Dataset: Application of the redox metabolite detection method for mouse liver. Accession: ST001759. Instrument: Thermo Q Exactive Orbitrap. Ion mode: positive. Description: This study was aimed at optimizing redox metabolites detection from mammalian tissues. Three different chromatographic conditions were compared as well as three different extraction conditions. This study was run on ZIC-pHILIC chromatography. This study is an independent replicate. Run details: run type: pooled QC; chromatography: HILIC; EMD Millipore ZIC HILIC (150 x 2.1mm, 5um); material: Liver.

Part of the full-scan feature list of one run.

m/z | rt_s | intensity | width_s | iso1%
258.110 | 924 | 3.2e4 | 11 | -
317.149 | 924 | 2.4e4 | 35 | -
223.096 | 926 | 2.8e4 | 47 | -
415.211 | 926 | 2.5e4 | 30 | -
211.952 | 926 | 2.4e4 | 26 | -
526.431 | 927 | 3.3e4 | 213 | -
535.265 | 927 | 3.1e4 | 195 | -
394.352 | 927 | 2.7e4 | 38 | -
468.389 | 927 | 2.6e4 | 56 | -
136.950 | 930 | 1.3e5 | 415 | -
180.044 | 930 | 3.1e4 | 116 | -
220.919 | 933 | 2.6e4 | 97 | -
570.456 | 935 | 2.8e4 | 163 | -
225.196 | 935 | 2.7e4 | 211 | -
708.487 | 935 | 2.6e4 | 35 | -
304.937 | 938 | 2.4e4 | 59 | -
187.133 | 941 | 2.5e4 | 62 | -
195.974 | 942 | 2.7e4 | 180 | -
185.117 | 944 | 3.2e4 | 284 | -
238.180 | 944 | 3.0e4 | 47 | -
150.027 | 945 | 2.9e4 | 122 | -
322.295 | 947 | 3.3e4 | 119 | -
759.220 | 947 | 2.7e4 | 15 | -
166.086 | 947 | 2.3e4 | 30 | -
177.112 | 948 | 2.9e4 | 15 | -
277.179 | 950 | 2.3e4 | 39 | -
194.175 | 951 | 2.5e4 | 21 | -
154.134 | 954 | 2.4e4 | 18 | -
185.154 | 956 | 2.5e4 | 33 | -
79.021 | 956 | 2.4e4 | 71 | -
100.024 | 957 | 2.6e4 | 276 | -
212.164 | 957 | 2.4e4 | 18 | -
139.018 | 959 | 1.6e5 | 23 | -
208.118 | 959 | 2.8e4 | 66 | -
424.363 | 959 | 2.5e4 | 97 | -
239.932 | 959 | 2.3e4 | 42 | -
222.113 | 963 | 3.1e4 | 86 | -
464.143 | 963 | 2.9e4 | 77 | -
364.121 | 963 | 2.3e4 | 15 | -
444.331 | 963 | 2.3e4 | 23 | -
